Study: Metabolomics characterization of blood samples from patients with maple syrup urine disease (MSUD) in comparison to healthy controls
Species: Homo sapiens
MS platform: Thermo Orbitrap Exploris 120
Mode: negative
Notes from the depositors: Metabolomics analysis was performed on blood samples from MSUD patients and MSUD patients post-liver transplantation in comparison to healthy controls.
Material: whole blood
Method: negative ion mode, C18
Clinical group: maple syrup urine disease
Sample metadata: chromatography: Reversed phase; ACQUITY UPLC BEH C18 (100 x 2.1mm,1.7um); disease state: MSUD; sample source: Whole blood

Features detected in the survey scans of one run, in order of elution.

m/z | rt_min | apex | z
511.401 | 2.39 | 7.9e4 | -
565.447 | 2.39 | 7.3e4 | -
234.972 | 2.39 | 5.9e4 | -
227.074 | 2.39 | 5.3e4 | -
480.310 | 2.40 | 4.7e5 | -
566.346 | 2.40 | 4.2e5 | 1
355.264 | 2.40 | 3.2e5 | 1
625.524 | 2.40 | 2.7e5 | 1
448.352 | 2.40 | 1.5e5 | -
456.193 | 2.40 | 1.5e5 | -
145.027 | 2.40 | 1.3e5 | -
517.390 | 2.40 | 1.2e5 | -
726.597 | 2.40 | 8.9e4 | -
709.610 | 2.40 | 8.9e4 | -
534.282 | 2.40 | 8.8e4 | -
381.338 | 2.40 | 8.7e4 | -
163.037 | 2.40 | 8.5e4 | -
82.028 | 2.40 | 7.2e4 | -
602.427 | 2.40 | 6.9e4 | -
226.128 | 2.40 | 6.7e4 | -
560.297 | 2.40 | 6.6e4 | -
831.594 | 2.40 | 5.5e4 | -
211.134 | 2.40 | 5.1e4 | -
177.038 | 2.40 | 4.6e4 | -
950.610 | 2.40 | 8.0e4 | -
112.999 | 2.40 | 7.4e4 | -
662.366 | 2.40 | 7.2e4 | -
698.513 | 2.40 | 7.1e4 | -
871.616 | 2.41 | 1.2e5 | -
391.281 | 2.41 | 1.1e5 | -
306.110 | 2.41 | 9.8e4 | -
161.063 | 2.41 | 8.5e4 | -
764.600 | 2.41 | 8.0e4 | -
583.336 | 2.41 | 7.2e4 | -
165.041 | 2.41 | 5.6e4 | -
439.274 | 2.41 | 5.1e5 | 1
389.283 | 2.41 | 2.2e5 | -
115.021 | 2.41 | 1.1e5 | -
706.636 | 2.41 | 1.1e5 | 1
346.177 | 2.41 | 9.6e4 | -
564.344 | 2.41 | 8.8e4 | -
608.357 | 2.41 | 7.4e4 | -
353.343 | 2.41 | 7.1e4 | -
541.275 | 2.41 | 7.1e4 | -
805.439 | 2.41 | 6.9e4 | -
381.261 | 2.41 | 6.3e4 | -
104.021 | 2.41 | 6.9e5 | -
333.265 | 2.41 | 1.3e5 | -
508.350 | 2.41 | 9.2e4 | -
606.378 | 2.41 | 9.0e4 | -
504.310 | 2.41 | 7.3e4 | -
828.612 | 2.41 | 6.5e4 | -
343.266 | 2.41 | 6.5e4 | -
450.316 | 2.41 | 4.8e4 | -
447.348 | 2.42 | 4.2e5 | -
524.277 | 2.42 | 1.9e5 | 1
742.444 | 2.42 | 1.4e5 | 1
185.118 | 2.42 | 5.6e4 | -
510.344 | 2.42 | 4.6e4 | -
585.490 | 2.42 | 1.1e5 | -
812.545 | 2.42 | 1.1e5 | -
668.456 | 2.42 | 5.6e4 | -
599.320 | 2.43 | 6.3e5 | -
774.545 | 2.43 | 5.5e5 | 1
708.598 | 2.43 | 1.3e5 | -
134.035 | 2.43 | 9.4e4 | -
860.602 | 2.43 | 7.8e4 | -
410.277 | 2.43 | 6.2e4 | -
496.305 | 2.43 | 5.5e4 | -
530.370 | 2.43 | 5.3e4 | -
317.977 | 2.43 | 5.3e4 | -
354.309 | 2.43 | 4.9e4 | -
150.002 | 2.43 | 4.7e4 | -
951.614 | 2.43 | 4.6e4 | -
483.300 | 2.43 | 2.7e5 | 1
411.273 | 2.43 | 1.4e5 | -
493.390 | 2.43 | 1.3e5 | -
640.347 | 2.43 | 1.1e5 | -
359.280 | 2.43 | 9.6e4 | -
820.641 | 2.43 | 7.9e4 | -
651.339 | 2.43 | 6.2e4 | -
681.579 | 2.43 | 6.1e4 | -
676.190 | 2.43 | 5.2e4 | -
594.963 | 2.43 | 5.1e4 | -
142.925 | 2.43 | 4.8e4 | -
826.560 | 2.44 | 1.6e5 | 1
538.352 | 2.44 | 1.5e5 | -
390.268 | 2.44 | 1.1e5 | -
519.348 | 2.44 | 1.0e5 | -
365.237 | 2.44 | 7.3e4 | -
692.620 | 2.44 | 6.3e4 | -
578.347 | 2.44 | 5.6e4 | -
600.324 | 2.44 | 1.9e5 | -
527.326 | 2.44 | 1.6e5 | -
295.264 | 2.44 | 1.2e5 | -
760.550 | 2.44 | 7.8e4 | -
250.145 | 2.44 | 6.6e4 | -
421.280 | 2.44 | 6.6e4 | -
860.539 | 2.44 | 6.0e4 | -
726.544 | 2.44 | 4.6e4 | -
789.444 | 2.45 | 8.2e4 | 1
492.362 | 2.45 | 7.0e4 | -
640.240 | 2.45 | 5.3e4 | -
508.282 | 2.45 | 2.8e5 | 1
548.417 | 2.45 | 2.5e5 | -
654.363 | 2.45 | 1.8e5 | 1
786.470 | 2.45 | 1.0e5 | -
534.401 | 2.45 | 9.9e4 | -
546.281 | 2.45 | 9.0e4 | -
842.482 | 2.45 | 4.9e4 | -
213.150 | 2.45 | 4.7e4 | -
437.258 | 2.46 | 4.7e5 | 1
690.604 | 2.46 | 1.3e5 | -
457.317 | 2.46 | 1.2e5 | -
473.364 | 2.46 | 1.2e5 | 1
571.352 | 2.46 | 1.1e5 | -
290.115 | 2.46 | 1.0e5 | -
389.271 | 2.46 | 6.8e4 | -
285.271 | 2.46 | 9.0e4 | -
518.406 | 2.46 | 8.0e4 | -
165.019 | 2.46 | 5.5e4 | -
518.287 | 2.46 | 5.4e4 | -
862.617 | 2.46 | 4.7e4 | -
549.420 | 2.46 | 6.4e4 | -
204.018 | 2.46 | 5.9e4 | -
462.299 | 2.47 | 8.1e5 | 1
707.594 | 2.47 | 2.4e5 | -
736.527 | 2.47 | 2.2e5 | -
526.306 | 2.47 | 1.2e5 | -
682.394 | 2.47 | 6.3e4 | -
740.472 | 2.47 | 6.3e4 | -
394.333 | 2.47 | 5.3e4 | -
719.535 | 2.47 | 4.7e5 | 1
745.550 | 2.47 | 4.0e5 | 1
704.620 | 2.47 | 2.8e5 | 1
695.466 | 2.47 | 2.4e5 | -
848.543 | 2.47 | 7.7e4 | -
381.260 | 2.47 | 5.9e4 | -
177.038 | 2.47 | 5.8e4 | -
355.285 | 2.47 | 4.7e4 | -
81.506 | 2.48 | 8.4e4 | -
421.299 | 2.48 | 1.4e5 | -
822.614 | 2.48 | 7.0e4 | -
84.397 | 2.48 | 6.1e4 | -
562.352 | 2.48 | 5.2e4 | -
650.368 | 2.49 | 1.4e5 | 1
293.249 | 2.49 | 1.0e5 | -
491.338 | 2.49 | 6.9e4 | -
226.128 | 2.49 | 5.5e4 | -
417.322 | 2.49 | 5.3e4 | -
408.279 | 2.49 | 4.8e4 | -
367.358 | 2.49 | 4.7e4 | -
466.294 | 2.49 | 9.6e4 | -
826.487 | 2.49 | 7.9e4 | 1
85.171 | 2.49 | 7.0e4 | -
721.482 | 2.49 | 4.9e4 | -
205.014 | 2.50 | 6.5e4 | -
344.280 | 2.50 | 6.4e4 | -
450.315 | 2.50 | 5.4e4 | -
724.593 | 2.50 | 5.3e4 | -
311.982 | 2.50 | 4.8e4 | -
831.523 | 2.50 | 4.7e4 | -
540.367 | 2.50 | 3.5e5 | 1
850.561 | 2.50 | 2.7e5 | -
358.296 | 2.50 | 2.1e5 | -
133.031 | 2.50 | 1.3e5 | -
526.352 | 2.50 | 9.4e4 | -
273.979 | 2.50 | 8.4e4 | -
767.242 | 2.50 | 7.6e4 | -
691.608 | 2.50 | 6.1e4 | -
571.437 | 2.50 | 5.5e4 | -
666.359 | 2.50 | 5.2e4 | -
443.295 | 2.50 | 4.6e4 | -
698.287 | 2.50 | 9.4e4 | -
552.367 | 2.50 | 4.5e4 | -
695.312 | 2.51 | 6.5e4 | -
388.293 | 2.51 | 4.7e4 | -
407.317 | 2.51 | 2.9e5 | -
566.383 | 2.51 | 2.1e5 | -
720.615 | 2.51 | 1.0e5 | -
174.002 | 2.51 | 9.3e4 | -
367.322 | 2.51 | 9.0e4 | -
450.367 | 2.51 | 7.7e4 | -
201.042 | 2.51 | 6.5e4 | -
723.590 | 2.51 | 6.4e4 | -
505.333 | 2.51 | 4.8e4 | -
357.280 | 2.52 | 2.5e5 | -
473.283 | 2.52 | 1.5e5 | -
784.513 | 2.52 | 7.4e4 | -
223.028 | 2.52 | 6.3e4 | -
127.001 | 2.52 | 7.8e5 | -
160.038 | 2.52 | 3.3e5 | -
256.244 | 2.52 | 2.3e5 | -
717.527 | 2.52 | 9.0e4 | -
196.025 | 2.52 | 8.9e4 | -
431.317 | 2.52 | 6.4e4 | -
142.925 | 2.52 | 5.4e4 | -
587.508 | 2.53 | 6.0e5 | 1
432.193 | 2.53 | 4.5e5 | -
316.254 | 2.53 | 3.2e5 | -
340.211 | 2.53 | 3.2e5 | -
701.594 | 2.53 | 2.3e5 | 1
539.506 | 2.53 | 1.9e5 | -
501.395 | 2.53 | 1.5e5 | -
165.040 | 2.53 | 1.3e5 | -
464.315 | 2.53 | 1.2e5 | -
384.312 | 2.53 | 1.0e5 | -
847.626 | 2.53 | 8.8e4 | -
96.020 | 2.53 | 7.9e4 | -
217.035 | 2.53 | 7.7e4 | -
71.014 | 2.53 | 6.2e4 | -
360.261 | 2.53 | 7.1e5 | 1
323.221 | 2.53 | 6.8e5 | 1
533.455 | 2.53 | 6.0e5 | 1
601.523 | 2.53 | 5.8e5 | 1
611.526 | 2.53 | 4.9e5 | 1
431.195 | 2.53 | 4.3e5 | -
419.239 | 2.53 | 2.7e5 | -
738.508 | 2.53 | 2.5e5 | 1
133.992 | 2.53 | 2.3e5 | -
438.299 | 2.53 | 1.9e5 | -
762.541 | 2.53 | 1.5e5 | -
775.597 | 2.53 | 1.4e5 | -
112.015 | 2.53 | 1.3e5 | -
567.463 | 2.53 | 1.2e5 | -
374.277 | 2.53 | 9.8e4 | -
549.430 | 2.53 | 9.3e4 | -
115.921 | 2.54 | 8.0e5 | -
203.082 | 2.54 | 6.3e5 | -
70.312 | 2.54 | 3.3e5 | -
143.991 | 2.54 | 1.2e5 | -
339.194 | 2.54 | 1.2e5 | -
123.902 | 2.54 | 8.1e4 | -
120.032 | 2.54 | 5.5e5 | -
559.471 | 2.54 | 5.1e5 | 1
627.414 | 2.54 | 3.8e5 | 1
486.380 | 2.54 | 3.6e5 | 1
872.694 | 2.54 | 3.0e5 | -
93.021 | 2.54 | 2.9e5 | -
258.240 | 2.54 | 2.8e5 | -
449.364 | 2.54 | 2.6e5 | -
366.226 | 2.54 | 2.5e5 | -
313.079 | 2.54 | 2.5e5 | -
728.560 | 2.54 | 1.6e5 | -
780.519 | 2.54 | 1.6e5 | -
147.047 | 2.54 | 1.6e5 | -
521.385 | 2.54 | 1.5e5 | -
136.892 | 2.54 | 1.5e5 | -
857.675 | 2.54 | 1.4e5 | -
203.087 | 2.54 | 1.3e5 | -
218.958 | 2.54 | 1.3e5 | -
678.400 | 2.54 | 9.9e4 | -
353.210 | 2.55 | 7.3e5 | 1
403.264 | 2.55 | 3.1e5 | -
341.270 | 2.55 | 3.1e5 | -
302.242 | 2.55 | 2.2e5 | -
435.296 | 2.55 | 1.6e5 | -
137.036 | 2.55 | 1.6e5 | -
665.355 | 2.55 | 1.5e5 | -
119.035 | 2.55 | 1.4e5 | -
136.026 | 2.55 | 1.2e5 | -
433.333 | 2.55 | 9.8e4 | -
349.236 | 2.55 | 3.6e5 | -
401.290 | 2.55 | 2.7e5 | -
342.270 | 2.55 | 1.8e5 | -
411.348 | 2.55 | 1.8e5 | -
614.526 | 2.55 | 1.7e5 | -
128.035 | 2.55 | 1.7e5 | -
433.190 | 2.55 | 1.5e5 | -
788.524 | 2.55 | 1.4e5 | -
66.942 | 2.55 | 1.0e5 | -
70.312 | 2.55 | 5.7e5 | -
386.277 | 2.55 | 5.2e5 | -
381.174 | 2.55 | 5.0e5 | -
315.254 | 2.55 | 4.7e5 | -
871.691 | 2.55 | 4.4e5 | -
596.334 | 2.55 | 3.8e5 | -
379.226 | 2.55 | 3.7e5 | -
202.038 | 2.55 | 3.4e5 | -
627.539 | 2.55 | 2.6e5 | 1
715.567 | 2.55 | 2.5e5 | 1
802.487 | 2.55 | 2.4e5 | 1
656.474 | 2.55 | 1.9e5 | -
659.548 | 2.55 | 1.7e5 | -
450.299 | 2.55 | 1.5e5 | -
218.031 | 2.55 | 1.4e5 | -
70.563 | 2.55 | 1.3e5 | -
457.211 | 2.55 | 1.2e5 | -
784.477 | 2.55 | 1.1e5 | -
758.534 | 2.55 | 1.1e5 | -
539.432 | 2.55 | 8.6e4 | -
389.291 | 2.56 | 6.9e5 | -
343.266 | 2.56 | 5.9e5 | 1
327.254 | 2.56 | 5.6e5 | 1
814.561 | 2.56 | 5.1e5 | -
573.453 | 2.56 | 4.1e5 | 1
425.364 | 2.56 | 3.1e5 | 1
585.510 | 2.56 | 2.6e5 | 1
653.430 | 2.56 | 1.7e5 | 1
813.512 | 2.56 | 1.6e5 | -
265.148 | 2.56 | 1.4e5 | -
851.564 | 2.56 | 1.3e5 | -
826.488 | 2.56 | 1.3e5 | -
696.469 | 2.56 | 1.1e5 | -
393.285 | 2.56 | 1.0e5 | -
585.486 | 2.56 | 1.7e5 | 1
741.583 | 2.56 | 1.2e5 | -
746.513 | 2.56 | 1.2e5 | -
450.367 | 2.56 | 1.2e5 | -
163.037 | 2.56 | 1.1e5 | -
491.374 | 2.56 | 1.1e5 | -
293.249 | 2.56 | 9.8e4 | -
854.519 | 2.56 | 9.6e4 | -
202.082 | 2.56 | 9.5e4 | -
391.297 | 2.56 | 8.3e4 | -
173.046 | 2.56 | 8.1e4 | -
375.274 | 2.57 | 2.2e5 | -
637.541 | 2.57 | 1.5e5 | -
521.421 | 2.57 | 8.8e4 | -
390.294 | 2.57 | 1.4e5 | -
293.176 | 2.57 | 1.2e5 | -
374.277 | 2.57 | 1.0e5 | -
545.421 | 2.57 | 6.6e4 | -
117.021 | 2.57 | 6.0e4 | -
778.596 | 2.58 | 2.5e5 | 1
66.010 | 2.58 | 2.3e5 | -
828.503 | 2.58 | 2.1e5 | -
142.975 | 2.58 | 1.1e5 | -
161.914 | 2.58 | 1.0e5 | -
219.028 | 2.58 | 9.5e4 | -
112.999 | 2.58 | 7.7e4 | -
417.211 | 2.58 | 7.6e4 | -
166.994 | 2.58 | 4.1e5 | -
810.492 | 2.58 | 2.0e5 | 1
161.046 | 2.58 | 1.6e5 | -
804.612 | 2.58 | 1.1e5 | -
784.513 | 2.58 | 1.1e5 | -
227.015 | 2.58 | 9.9e4 | -
793.558 | 2.58 | 9.1e4 | -
558.333 | 2.58 | 8.4e4 | -
220.960 | 2.58 | 8.2e4 | -
760.549 | 2.58 | 7.9e4 | -
848.543 | 2.58 | 7.6e4 | -
239.068 | 2.58 | 7.5e4 | -
833.518 | 2.58 | 7.1e4 | -
874.509 | 2.59 | 3.2e5 | -
585.352 | 2.59 | 3.1e5 | 1
613.523 | 2.59 | 2.7e5 | -
508.341 | 2.59 | 1.7e5 | -
724.529 | 2.59 | 1.0e5 | -
860.602 | 2.59 | 8.4e4 | -
822.614 | 2.59 | 8.0e4 | -
351.291 | 2.59 | 5.8e4 | -
80.917 | 2.59 | 7.8e5 | -
135.042 | 2.59 | 2.4e5 | -
664.381 | 2.59 | 1.8e5 | -
393.294 | 2.59 | 9.6e4 | -
236.977 | 2.59 | 8.6e4 | -
380.257 | 2.59 | 8.6e4 | -
293.140 | 2.59 | 5.5e4 | -
786.493 | 2.59 | 2.6e5 | -
87.009 | 2.59 | 1.1e5 | -
678.604 | 2.59 | 1.0e5 | -
856.602 | 2.59 | 9.6e4 | -
826.560 | 2.59 | 8.9e4 | -
800.545 | 2.59 | 8.6e4 | -
165.041 | 2.59 | 6.4e4 | -
762.508 | 2.60 | 6.7e5 | -
812.509 | 2.60 | 2.8e5 | -
248.080 | 2.60 | 1.0e5 | -
174.002 | 2.60 | 7.6e4 | -
204.086 | 2.60 | 7.4e4 | -
679.317 | 2.60 | 1.1e5 | -
435.296 | 2.60 | 1.0e5 | -
522.322 | 2.60 | 9.7e4 | -
875.536 | 2.60 | 9.1e4 | -
507.381 | 2.60 | 8.5e4 | -
235.979 | 2.60 | 8.4e4 | -
539.506 | 2.60 | 7.8e4 | -
213.150 | 2.60 | 6.2e4 | -
427.322 | 2.60 | 5.9e4 | -
431.140 | 2.60 | 5.8e4 | -
333.280 | 2.61 | 3.4e5 | 1
495.406 | 2.61 | 1.9e5 | 1
875.512 | 2.61 | 1.5e5 | -
705.623 | 2.61 | 1.3e5 | -
506.325 | 2.61 | 7.0e4 | -
890.575 | 2.61 | 6.5e4 | -
359.265 | 2.61 | 6.5e4 | -
763.511 | 2.61 | 2.9e5 | 1
787.496 | 2.61 | 1.2e5 | -
801.548 | 2.61 | 5.2e4 | -
747.517 | 2.62 | 7.9e4 | -
933.726 | 2.62 | 4.9e4 | -
562.312 | 2.62 | 4.6e4 | -
355.285 | 2.62 | 9.7e4 | -
103.024 | 2.62 | 8.0e4 | -
826.487 | 2.62 | 7.1e4 | -
750.509 | 2.62 | 6.1e4 | -
395.353 | 2.62 | 5.3e4 | -
